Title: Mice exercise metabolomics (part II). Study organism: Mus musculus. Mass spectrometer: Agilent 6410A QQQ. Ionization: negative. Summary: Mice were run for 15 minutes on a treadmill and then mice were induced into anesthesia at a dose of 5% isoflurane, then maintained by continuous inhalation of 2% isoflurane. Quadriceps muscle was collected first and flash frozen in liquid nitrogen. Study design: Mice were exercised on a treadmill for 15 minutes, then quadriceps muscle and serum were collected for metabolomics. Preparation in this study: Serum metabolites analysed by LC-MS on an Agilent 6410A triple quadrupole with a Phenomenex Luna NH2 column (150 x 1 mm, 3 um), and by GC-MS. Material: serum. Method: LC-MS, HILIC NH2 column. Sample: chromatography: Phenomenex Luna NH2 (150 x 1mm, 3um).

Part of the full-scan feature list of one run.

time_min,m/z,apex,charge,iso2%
15.55,235.185,8.0e2,-,-
15.56,325.021,2.2e3,-,-
15.56,958.974,1.6e3,-,-
15.56,290.911,1.1e3,-,-
15.56,365.891,1.1e3,-,-
15.56,177.041,1.0e3,-,-
15.56,332.922,8.8e2,-,-
15.56,329.197,8.5e2,-,-
15.58,330.923,1.7e3,-,-
15.58,335.904,9.1e2,-,-
15.58,335.800,8.9e2,-,-
15.60,477.264,8.6e2,-,-
15.61,315.182,1.9e3,-,-
15.61,351.187,1.2e3,-,-
15.61,253.021,7.6e2,-,-
15.63,297.827,2.2e3,-,-
15.63,438.967,9.2e2,-,-
15.63,375.178,7.5e2,-,-
15.65,196.906,1.8e3,-,-
15.65,219.850,1.8e3,-,-
15.65,315.187,1.3e3,-,-
15.65,116.933,1.0e3,-,-
15.66,173.961,1.6e3,-,-
15.66,268.904,1.5e3,-,-
15.66,59.017,1.1e3,-,-
15.66,212.936,8.1e2,-,-
15.68,272.888,2.0e3,-,-
15.68,261.060,1.6e3,-,-
15.68,259.925,8.9e2,-,-
15.68,193.060,8.7e2,-,-
15.68,460.240,7.5e2,-,-
15.70,489.278,1.5e3,-,-
15.70,388.974,1.4e3,-,-
15.70,396.870,1.1e3,-,-
15.70,171.141,9.8e2,-,-
15.70,444.243,8.9e2,-,-
15.70,129.096,7.9e2,-,-
15.71,174.961,1.6e3,-,-
15.71,433.297,1.5e3,1,-
15.71,330.928,1.4e3,-,-
15.71,280.986,8.0e2,-,-
15.75,325.024,1.9e3,-,-
15.75,170.839,7.9e2,-,-
15.76,136.939,2.0e3,-,-
15.76,299.823,1.5e3,-,-
15.76,257.933,1.0e3,-,-
15.76,115.078,1.0e3,-,-
15.76,195.908,9.5e2,-,-
15.76,335.913,9.2e2,-,-
15.76,504.282,8.0e2,-,-
15.78,157.127,1.8e3,-,-
15.78,285.101,1.3e3,-,-
15.78,221.846,1.2e3,-,-
15.78,461.279,1.2e3,-,-
15.78,333.804,8.5e2,-,-
15.80,309.106,1.5e3,-,-
15.80,257.928,8.6e2,-,-
15.81,338.900,8.2e2,-,-
15.83,325.029,1.7e3,-,-
15.83,314.909,1.4e3,-,-
15.83,307.149,1.0e3,-,-
15.83,329.033,8.0e2,-,-
15.85,338.978,1.9e3,-,-
15.85,339.034,1.3e3,-,-
15.85,365.893,1.0e3,-,-
15.85,463.274,8.7e2,-,-
15.86,263.122,1.3e3,-,-
15.86,250.990,1.3e3,-,-
15.86,171.146,9.7e2,-,-
15.86,143.117,9.1e2,-,-
15.86,637.355,8.3e2,-,-
15.86,517.272,8.3e2,-,-
15.86,515.291,8.2e2,-,-
15.86,345.097,8.0e2,-,-
15.86,313.911,7.9e2,-,-
15.88,261.068,1.5e3,-,-
15.88,299.821,1.5e3,-,-
15.88,635.360,1.5e3,-,-
15.88,245.107,8.9e2,-,-
15.90,233.108,7.9e2,-,-
15.90,209.072,7.6e2,-,-
15.91,199.806,1.9e3,-,-
15.91,503.275,1.7e3,-,-
15.91,174.958,1.3e3,-,-
15.91,289.910,1.3e3,-,-
15.91,212.933,9.5e2,-,-
15.91,335.799,7.6e2,-,-
15.93,162.842,2.2e3,-,-
15.93,325.024,1.9e3,-,-
15.93,157.126,1.7e3,-,-
15.93,268.905,1.5e3,-,-
15.93,285.100,1.4e3,-,-
15.95,199.811,1.7e3,-,-
15.95,243.160,1.1e3,-,-
15.95,337.903,9.8e2,-,-
15.95,344.013,8.2e2,-,-
15.95,346.882,7.7e2,-,-
15.96,159.847,1.7e3,-,-
15.96,330.925,1.6e3,-,-
15.96,173.959,1.2e3,-,-
